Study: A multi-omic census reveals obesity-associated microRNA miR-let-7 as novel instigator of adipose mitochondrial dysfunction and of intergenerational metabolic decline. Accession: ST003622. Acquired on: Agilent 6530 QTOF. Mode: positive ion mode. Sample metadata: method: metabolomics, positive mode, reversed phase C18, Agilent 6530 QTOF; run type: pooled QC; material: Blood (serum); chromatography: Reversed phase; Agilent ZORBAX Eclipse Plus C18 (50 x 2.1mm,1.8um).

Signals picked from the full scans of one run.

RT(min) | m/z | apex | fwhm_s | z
0.86 | 116.0715 | 1.1e3 | 2 | -
0.88 | 536.9677 | 1.9e3 | 2 | -
0.88 | 177.0604 | 1.8e3 | 3 | -
0.88 | 204.9553 | 1.7e3 | 1 | -
0.88 | 808.9081 | 1.6e3 | 2 | -
0.88 | 618.8379 | 1.5e3 | 1 | -
0.88 | 754.8083 | 1.4e3 | 1 | -
0.88 | 612.8824 | 1.2e3 | 1 | -
0.88 | 740.9244 | 1.8e3 | 2 | -
0.88 | 860.7696 | 1.8e3 | 1 | -
0.88 | 544.8963 | 1.3e3 | 1 | -
0.89 | 244.9239 | 1.9e3 | 2 | -
0.89 | 258.8978 | 1.4e3 | 1 | -
0.89 | 890.7644 | 9.3e2 | 2 | -
0.90 | 353.1280 | 1.5e3 | 3 | -
0.90 | 596.7566 | 1.9e3 | 1 | -
0.90 | 656.7167 | 1.6e3 | 1 | -
0.90 | 530.7658 | 1.5e3 | 1 | -
0.90 | 476.7616 | 1.2e3 | 2 | -
0.90 | 724.7054 | 1.2e3 | 2 | -
0.90 | 348.8182 | 1.1e3 | 2 | -
0.90 | 612.7409 | 7.6e2 | 2 | -
0.91 | 578.6964 | 1.6e3 | 2 | -
0.91 | 462.7790 | 1.4e3 | 2 | -
0.91 | 448.7575 | 1.3e3 | 2 | -
0.91 | 466.7323 | 1.3e3 | 2 | -
0.91 | 706.6331 | 7.3e2 | 2 | -
0.91 | 452.7516 | 1.8e3 | 2 | -
0.91 | 440.7271 | 1.7e3 | 2 | -
0.91 | 380.7701 | 1.6e3 | 2 | -
0.91 | 634.6573 | 1.5e3 | 2 | -
0.91 | 394.7945 | 1.5e3 | 2 | -
0.91 | 510.7102 | 1.3e3 | 2 | -
0.91 | 408.7712 | 1.2e3 | 2 | -
0.91 | 636.6567 | 1.1e3 | 2 | -
0.91 | 694.6142 | 9.6e2 | 2 | -
0.91 | 506.7130 | 9.2e2 | 2 | -
0.91 | 818.5617 | 8.3e2 | 2 | -
0.91 | 624.6312 | 7.5e2 | 2 | -
0.91 | 454.7367 | 7.1e2 | 3 | -
0.91 | 444.7198 | 6.6e2 | 2 | -
0.91 | 355.0536 | 6.1e2 | 2 | -
0.91 | 614.6103 | 5.4e2 | 2 | -
0.91 | 632.6601 | 4.9e2 | 2 | -
0.92 | 384.7656 | 1.6e3 | 3 | -
0.92 | 568.6705 | 1.5e3 | 2 | -
0.92 | 336.8323 | 8.8e2 | 2 | -
0.92 | 560.6370 | 4.9e2 | 2 | -
0.93 | 442.7231 | 1.3e3 | 3 | -
0.93 | 326.8063 | 1.3e3 | 2 | -
0.93 | 213.0756 | 1.2e3 | 2 | -
0.93 | 638.6515 | 8.3e2 | 2 | -
0.93 | 500.6793 | 7.5e2 | 3 | -
0.93 | 427.0878 | 1.3e3 | 2 | -
0.93 | 114.8922 | 9.3e2 | 14 | -
0.93 | 594.6685 | 7.6e2 | 2 | -
0.93 | 524.6923 | 7.5e2 | 2 | -
0.93 | 142.8996 | 6.6e2 | 9 | -
0.94 | 207.0129 | 1.6e3 | 4 | -
0.94 | 458.7026 | 6.3e2 | 4 | -
0.94 | 888.5488 | 6.2e2 | 2 | -
0.94 | 154.8777 | 6.1e2 | 2 | -
0.94 | 456.7082 | 1.1e3 | 3 | -
0.95 | 434.6931 | 1.5e3 | 7 | -
0.95 | 249.0029 | 1.5e3 | 5 | -
0.95 | 185.9584 | 1.2e3 | 10 | -
0.95 | 343.8605 | 1.1e3 | 2 | -
0.95 | 144.0448 | 1.1e3 | 2 | -
0.95 | 150.0081 | 9.7e2 | 7 | -
0.95 | 508.6233 | 9.7e2 | 7 | -
0.95 | 730.6650 | 8.2e2 | 5 | -
0.95 | 345.8611 | 8.1e2 | 2 | -
0.95 | 40.9619 | 8.1e2 | 5 | -
0.95 | 540.7894 | 7.2e2 | 7 | -
0.95 | 521.7297 | 7.1e2 | 2 | -
0.95 | 308.9570 | 6.7e2 | 2 | -
0.95 | 216.8335 | 6.5e2 | 4 | -
0.95 | 936.4869 | 5.0e2 | 2 | -
0.95 | 490.6538 | 1.8e3 | 9 | -
0.95 | 316.7764 | 1.7e3 | 7 | -
0.95 | 312.7839 | 1.7e3 | 9 | -
0.95 | 370.7421 | 1.7e3 | 2 | -
0.95 | 388.7126 | 1.7e3 | 9 | -
0.95 | 548.6109 | 1.7e3 | 4 | -
0.95 | 265.1109 | 1.6e3 | 2 | -
0.95 | 272.7947 | 1.6e3 | 9 | -
0.95 | 178.0592 | 1.6e3 | 2 | -
0.95 | 212.8392 | 1.6e3 | 12 | -
0.95 | 270.7969 | 1.6e3 | 2 | -
0.95 | 498.8341 | 1.5e3 | 9 | -
0.95 | 214.8359 | 1.5e3 | 10 | -
0.95 | 506.6264 | 1.4e3 | 7 | -
0.95 | 844.5912 | 1.4e3 | 4 | -
0.95 | 227.9458 | 1.4e3 | 5 | -
0.95 | 376.7330 | 1.3e3 | 4 | -
0.95 | 904.5485 | 1.3e3 | 7 | -
0.95 | 846.5874 | 1.3e3 | 4 | -
0.95 | 287.8996 | 1.2e3 | 9 | -
0.95 | 546.6142 | 1.2e3 | 4 | -
0.95 | 512.8161 | 1.2e3 | 7 | -
0.95 | 860.5667 | 1.2e3 | 7 | -
0.95 | 610.7599 | 1.2e3 | 7 | -
0.95 | 60.0806 | 1.2e3 | 9 | -
0.95 | 185.9621 | 1.2e3 | 11 | -
0.95 | 606.5696 | 1.2e3 | 2 | -
0.95 | 798.4166 | 1.1e3 | 4 | -
0.95 | 461.7773 | 1.1e3 | 2 | -
0.95 | 332.7530 | 1.1e3 | 7 | -
0.95 | 392.9020 | 1.0e3 | 2 | -
0.95 | 492.6503 | 1.0e3 | 9 | -
0.95 | 508.8167 | 1.0e3 | 2 | -
0.95 | 922.5163 | 9.8e2 | 2 | -
0.95 | 786.6289 | 9.8e2 | 7 | -
0.95 | 902.5559 | 9.5e2 | 2 | -
0.95 | 842.5973 | 9.3e2 | 7 | -
0.95 | 622.5408 | 9.1e2 | 2 | -
0.95 | 550.8073 | 8.7e2 | 2 | -
0.95 | 784.4342 | 8.6e2 | 2 | -
0.95 | 422.8730 | 8.5e2 | 2 | -
0.95 | 728.6702 | 7.9e2 | 2 | -
0.95 | 424.8738 | 7.8e2 | 2 | -
0.95 | 444.6730 | 7.4e2 | 4 | -
0.95 | 403.8182 | 6.7e2 | 5 | -
0.95 | 906.5308 | 6.5e2 | 5 | -
0.95 | 802.4160 | 6.2e2 | 4 | -
0.95 | 464.6411 | 5.5e2 | 4 | -
0.95 | 110.0695 | 5.4e2 | 11 | -
0.95 | 544.6166 | 5.2e2 | 1 | -
0.96 | 186.0695 | 1.9e3 | 6 | -
0.96 | 74.0602 | 1.8e3 | 6 | -
0.96 | 285.9044 | 1.6e3 | 5 | -
0.96 | 510.8158 | 1.6e3 | 6 | -
0.96 | 670.7157 | 1.4e3 | 4 | -
0.96 | 488.6555 | 1.3e3 | 7 | -
0.96 | 84.0453 | 1.1e3 | 4 | -
0.96 | 668.7164 | 1.1e3 | 7 | -
0.96 | 334.9429 | 1.0e3 | 9 | -
0.96 | 788.6320 | 8.7e2 | 7 | -
0.96 | 562.5891 | 8.4e2 | 6 | -
0.96 | 608.5717 | 8.0e2 | 6 | -
0.96 | 109.0295 | 7.5e2 | 1 | -
0.96 | 726.6781 | 6.3e2 | 8 | -
0.96 | 443.0671 | 5.7e2 | 3 | -
0.96 | 410.0050 | 5.5e2 | 1 | -
0.96 | 448.6668 | 1.7e3 | 9 | -
0.96 | 158.0393 | 1.4e3 | 2 | -
0.96 | 552.7995 | 1.2e3 | 6 | -
0.96 | 550.6095 | 1.2e3 | 7 | -
0.96 | 350.0478 | 1.2e3 | 2 | -
0.96 | 554.7982 | 1.2e3 | 6 | -
0.96 | 612.7575 | 1.0e3 | 7 | -
0.96 | 386.7158 | 9.0e2 | 6 | -
0.96 | 900.5529 | 7.7e2 | 4 | -
0.96 | 624.5383 | 7.1e2 | 2 | -
0.96 | 107.9682 | 5.5e2 | 6 | -
0.97 | 441.0748 | 1.1e3 | 2 | -
0.97 | 848.5795 | 7.9e2 | 4 | -
0.97 | 471.0627 | 7.4e2 | 8 | -
0.97 | 134.1167 | 6.8e2 | 2 | -
0.97 | 694.7319 | 5.1e2 | 8 | -
0.97 | 493.0365 | 1.5e3 | 7 | -
0.97 | 518.8582 | 7.8e2 | 4 | -
1.01 | 456.7176 | 8.1e2 | 8 | -
1.01 | 357.2497 | 7.1e2 | 8 | -
1.01 | 525.0424 | 5.0e2 | 6 | -
1.05 | 206.8948 | 1.8e3 | 14 | -
1.05 | 344.9827 | 1.5e3 | 10 | -
1.05 | 224.8768 | 1.4e3 | 14 | -
1.05 | 282.8385 | 1.3e3 | 15 | -
1.05 | 338.7997 | 9.9e2 | 11 | -
1.05 | 340.7944 | 9.5e2 | 10 | -
1.05 | 404.9389 | 7.5e2 | 17 | -
1.13 | 695.1377 | 8.0e2 | 33 | -
1.13 | 222.9714 | 5.9e2 | 17 | -
1.17 | 179.9959 | 1.1e3 | 9 | -
1.25 | 245.0770 | 1.3e3 | 14 | -
1.29 | 385.0931 | 8.4e2 | 14 | -
1.33 | 280.9941 | 1.1e3 | 27 | -
1.37 | 427.0904 | 1.4e3 | 19 | -
1.37 | 276.1143 | 8.5e2 | 19 | -
1.41 | 258.1105 | 1.3e3 | 9 | -
1.41 | 147.2074 | 8.4e2 | 19 | -
1.56 | 265.0214 | 1.0e3 | 16 | -
1.56 | 146.0706 | 9.9e2 | 18 | -
1.56 | 84.9592 | 8.5e2 | 34 | -
1.56 | 252.0119 | 5.8e2 | 8 | -
1.56 | 173.9598 | 4.8e2 | 18 | -
1.56 | 925.0094 | 4.3e2 | 33 | -
1.60 | 213.1206 | 1.2e3 | 11 | -
1.60 | 97.0282 | 8.0e2 | 25 | -
1.63 | 161.0028 | 1.2e3 | 32 | -
1.63 | 130.9650 | 7.1e2 | 23 | -
1.67 | 210.9870 | 7.6e2 | 32 | -
1.67 | 108.9608 | 4.3e2 | 23 | -
1.71 | 154.9693 | 1.1e3 | 32 | -
1.71 | 694.1415 | 9.3e2 | 64 | -
1.74 | 110.0103 | 1.7e3 | 30 | -
1.74 | 130.5264 | 1.1e3 | 52 | -
1.74 | 124.0860 | 7.8e2 | 25 | -
1.78 | 184.9834 | 1.3e3 | 33 | -
1.78 | 195.9943 | 1.2e3 | 27 | -
1.82 | 73.0288 | 1.8e3 | 12 | -
1.82 | 414.0938 | 1.7e3 | 12 | -
1.82 | 115.0720 | 9.9e2 | 17 | -
1.82 | 102.0500 | 7.8e2 | 13 | -
1.82 | 138.9687 | 5.1e2 | 12 | -
1.86 | 72.9374 | 1.2e3 | 17 | -
1.90 | 174.9552 | 1.5e3 | 62 | -
1.90 | 185.0375 | 1.5e3 | 24 | -
1.90 | 221.0228 | 1.1e3 | 13 | -
1.90 | 352.0881 | 8.6e2 | 11 | -
1.90 | 264.0797 | 5.8e2 | 16 | -
1.94 | 200.9999 | 8.0e2 | 10 | -
1.98 | 243.9825 | 8.3e2 | 5 | -
2.00 | 391.2820 | 5.1e2 | 32 | -
2.01 | 252.6347 | 1.4e3 | 3 | -
2.01 | 141.0697 | 8.4e2 | 17 | -
2.01 | 120.0645 | 7.5e2 | 2 | -
2.01 | 429.0839 | 7.1e2 | 3 | -
2.01 | 717.1288 | 4.8e2 | 5 | -
2.01 | 149.9510 | 4.1e2 | 23 | -
2.01 | 504.2598 | 1.8e3 | 3 | -
2.01 | 99.0435 | 1.2e3 | 16 | -
2.01 | 196.0542 | 7.6e2 | 2 | -
2.01 | 154.5321 | 7.6e2 | 3 | -
2.01 | 420.3151 | 5.2e2 | 8 | -
2.02 | 99.0456 | 1.4e3 | 3 | -
2.02 | 144.0535 | 1.4e3 | 4 | -
2.02 | 265.0227 | 9.2e2 | 23 | -
2.02 | 236.9371 | 6.8e2 | 8 | -
2.03 | 430.0756 | 6.6e2 | 2 | -
2.03 | 80.9482 | 6.0e2 | 11 | -
2.03 | 108.9611 | 4.5e2 | 4 | -
2.03 | 90.0092 | 7.0e2 | 8 | -
2.03 | 90.9771 | 6.6e2 | 6 | -
2.03 | 320.1645 | 5.0e2 | 4 | -
2.04 | 135.0017 | 1.0e3 | 2 | -
2.04 | 133.9263 | 9.5e2 | 24 | -
2.04 | 198.0941 | 7.0e2 | 3 | -
2.04 | 89.0077 | 5.7e2 | 11 | -
2.04 | 695.1430 | 4.8e2 | 8 | -
2.04 | 43.0182 | 3.8e2 | 2 | -
2.04 | 184.9850 | 1.7e3 | 20 | -
2.04 | 150.0559 | 8.6e2 | 14 | -
2.04 | 128.0680 | 7.2e2 | 4 | -
2.04 | 338.1147 | 6.4e2 | 4 | -
2.04 | 90.9036 | 5.2e2 | 21 | -
2.04 | 122.1730 | 5.2e2 | 4 | -
2.05 | 196.0971 | 1.4e3 | 3 | -
2.05 | 441.2933 | 8.2e2 | 65 | -
2.05 | 88.9817 | 4.9e2 | 8 | -
2.05 | 441.2972 | 1.1e3 | 29 | -
2.05 | 122.1432 | 6.9e2 | 3 | -
2.05 | 258.1244 | 6.2e2 | 9 | -
2.05 | 199.0273 | 5.5e2 | 3 | -
2.05 | 239.0363 | 4.8e2 | 3 | -
2.05 | 88.0761 | 4.2e2 | 7 | -
2.08 | 273.1554 | 1.4e3 | 6 | -
2.08 | 105.0531 | 1.0e3 | 5 | -
2.08 | 163.0607 | 9.6e2 | 16 | -
2.08 | 124.0366 | 4.3e2 | 13 | -
2.09 | 185.0417 | 1.5e3 | 7 | -
2.09 | 283.0059 | 5.4e2 | 18 | -
2.09 | 420.3190 | 4.8e2 | 15 | -
2.13 | 88.9798 | 6.6e2 | 20 | -
2.13 | 296.1627 | 5.5e2 | 10 | -
2.13 | 248.1510 | 5.0e2 | 12 | -
2.13 | 348.0637 | 3.3e2 | 13 | -
2.15 | 107.0886 | 6.7e2 | 29 | -
2.15 | 99.9670 | 5.3e2 | 14 | -
2.19 | 194.1172 | 1.6e3 | 56 | -
2.19 | 151.0366 | 1.5e3 | 23 | -
2.19 | 82.0234 | 9.8e2 | 14 | -
2.19 | 186.9705 | 8.2e2 | 14 | -
2.19 | 126.9844 | 5.4e2 | 12 | -
2.23 | 146.0715 | 1.2e3 | 14 | -
2.23 | 156.0550 | 1.2e3 | 12 | -
2.23 | 181.9899 | 1.1e3 | 13 | -
2.23 | 280.9952 | 6.9e2 | 22 | -
2.23 | 138.9678 | 6.3e2 | 14 | -
2.25 | 188.0491 | 1.4e3 | 12 | -
2.25 | 85.0288 | 8.7e2 | 27 | -
2.25 | 140.9605 | 8.6e2 | 18 | -
2.25 | 219.0354 | 6.7e2 | 16 | -
2.25 | 198.1038 | 6.6e2 | 7 | -
2.25 | 137.9651 | 4.6e2 | 17 | -
2.25 | 178.9897 | 4.1e2 | 12 | -
2.25 | 276.0100 | 3.3e2 | 15 | -
2.29 | 178.1215 | 1.7e3 | 27 | -
2.29 | 234.9546 | 9.0e2 | 9 | -
2.29 | 108.9630 | 7.7e2 | 17 | -
2.29 | 177.9569 | 6.3e2 | 19 | -
2.29 | 99.0416 | 5.9e2 | 10 | -
2.29 | 135.0020 | 5.9e2 | 34 | -
2.29 | 836.1627 | 5.0e2 | 8 | -
2.29 | 226.1046 | 4.7e2 | 15 | -
2.30 | 146.0741 | 1.3e3 | 24 | -
2.30 | 171.9918 | 9.1e2 | 18 | -
2.30 | 132.0027 | 7.3e2 | 22 | -
2.30 | 247.9473 | 6.7e2 | 14 | -
2.30 | 43.0181 | 5.3e2 | 12 | -
2.30 | 925.0241 | 5.0e2 | 20 | -
2.30 | 227.1225 | 5.0e2 | 10 | -
2.30 | 155.9757 | 4.0e2 | 6 | -
2.30 | 137.0487 | 1.5e3 | 8 | -
2.30 | 144.0340 | 1.4e3 | 18 | -
2.30 | 123.0556 | 1.1e3 | 34 | -
2.30 | 109.0766 | 1.0e3 | 41 | -
2.30 | 173.9602 | 4.0e2 | 10 | -
2.30 | 924.2603 | 2.8e2 | 16 | -
2.31 | 157.0836 | 1.8e3 | 7 | -
2.31 | 117.0904 | 1.2e3 | 2 | -
2.31 | 217.1001 | 7.8e2 | 6 | -
2.31 | 132.2306 | 6.2e2 | 5 | -
2.31 | 90.9769 | 6.0e2 | 21 | -
2.31 | 88.0765 | 4.0e2 | 5 | -
2.33 | 207.9863 | 1.2e3 | 18 | -
2.33 | 371.1575 | 8.7e2 | 3 | -
2.33 | 172.0973 | 8.3e2 | 5 | -
2.33 | 100.9316 | 6.2e2 | 7 | -
2.33 | 141.0700 | 5.3e2 | 6 | -
2.33 | 89.5843 | 4.2e2 | 22 | -
2.33 | 69.9941 | 4.0e2 | 15 | -
2.33 | 486.0553 | 3.0e2 | 5 | -
2.35 | 184.0598 | 1.6e3 | 6 | -
2.35 | 142.0867 | 8.0e2 | 10 | -
2.35 | 339.1579 | 6.4e2 | 5 | -
2.35 | 97.0305 | 4.3e2 | 23 | -
2.35 | 108.0675 | 4.0e2 | 5 | -
2.35 | 717.1164 | 3.5e2 | 6 | -
2.37 | 144.1012 | 1.5e3 | 4 | -
2.38 | 224.9968 | 1.6e3 | 6 | -
2.38 | 147.1114 | 7.4e2 | 3 | -
2.38 | 221.0209 | 6.9e2 | 4 | -
2.39 | 152.0238 | 1.2e3 | 5 | -
2.39 | 241.0214 | 1.1e3 | 6 | -
2.39 | 229.1528 | 1.0e3 | 2 | -
2.39 | 90.0077 | 8.6e2 | 36 | -
2.39 | 176.0913 | 7.4e2 | 5 | -
2.39 | 128.0727 | 7.2e2 | 6 | -
2.39 | 129.0137 | 6.7e2 | 6 | -
2.39 | 419.3140 | 1.6e3 | 95 | -
2.39 | 266.0248 | 1.4e3 | 3 | -
2.39 | 225.0499 | 9.4e2 | 6 | -
2.39 | 147.0223 | 9.0e2 | 2 | -
2.39 | 323.1197 | 6.6e2 | 2 | -
2.39 | 301.1383 | 5.7e2 | 2 | -
2.40 | 175.0178 | 1.7e3 | 3 | -
2.40 | 119.0887 | 8.0e2 | 26 | -
2.40 | 130.5252 | 6.8e2 | 3 | -
2.40 | 99.9699 | 6.7e2 | 21 | -
2.40 | 186.0756 | 1.3e3 | 8 | -
2.40 | 117.0544 | 6.7e2 | 32 | -
2.40 | 180.0851 | 5.4e2 | 9 | -
2.40 | 265.0196 | 5.3e2 | 8 | -
2.40 | 153.9543 | 4.5e2 | 2 | -
2.40 | 98.0568 | 4.2e2 | 3 | -
2.41 | 262.1645 | 1.3e3 | 3 | -
2.41 | 149.9859 | 1.3e3 | 9 | -
2.41 | 100.1559 | 7.4e2 | 8 | -
2.41 | 200.9965 | 4.8e2 | 5 | -
2.41 | 140.1630 | 3.8e2 | 2 | -
2.41 | 717.1220 | 4.7e2 | 28 | -
2.42 | 124.0867 | 1.5e3 | 34 | -
2.42 | 132.0037 | 7.0e2 | 3 | -
2.42 | 155.9685 | 5.8e2 | 6 | -
2.42 | 118.1728 | 5.3e2 | 3 | -
2.42 | 109.9452 | 8.6e2 | 3 | -
2.42 | 82.0265 | 5.1e2 | 4 | -
2.42 | 104.0111 | 4.7e2 | 5 | -
2.43 | 349.1106 | 1.1e3 | 4 | -
2.43 | 302.1628 | 8.2e2 | 2 | -
2.43 | 420.3148 | 7.8e2 | 4 | -
2.43 | 229.1497 | 7.4e2 | 3 | -
2.43 | 163.0571 | 6.5e2 | 2 | -
2.43 | 134.0798 | 5.9e2 | 3 | -
2.44 | 199.9914 | 1.1e3 | 21 | -
2.44 | 83.0603 | 6.2e2 | 3 | -
2.44 | 190.9749 | 5.0e2 | 4 | -
2.44 | 316.1128 | 5.0e2 | 3 | -
2.44 | 208.9395 | 4.5e2 | 3 | -
2.44 | 65.0180 | 4.3e2 | 5 | -
2.46 | 146.0755 | 1.5e3 | 5 | -
2.46 | 126.9787 | 4.5e2 | 4 | -
2.46 | 154.9704 | 1.7e3 | 3 | -
2.46 | 230.1004 | 1.1e3 | 5 | -
2.46 | 137.0523 | 7.8e2 | 9 | -
2.46 | 72.0811 | 7.1e2 | 29 | -
2.46 | 100.9340 | 6.5e2 | 6 | -
2.46 | 960.9599 | 4.8e2 | 9 | -
2.46 | 104.0686 | 4.8e2 | 26 | -
2.46 | 228.0858 | 3.6e2 | 3 | -
2.46 | 88.0749 | 3.6e2 | 9 | -
2.47 | 241.1546 | 1.6e3 | 5 | -
2.47 | 195.9934 | 1.6e3 | 26 | -
2.47 | 227.1271 | 5.0e2 | 4 | -
2.47 | 98.0773 | 1.1e3 | 3 | -
2.47 | 186.9770 | 1.0e3 | 5 | -
2.47 | 193.9291 | 9.6e2 | 30 | -
2.47 | 126.9841 | 5.2e2 | 4 | -
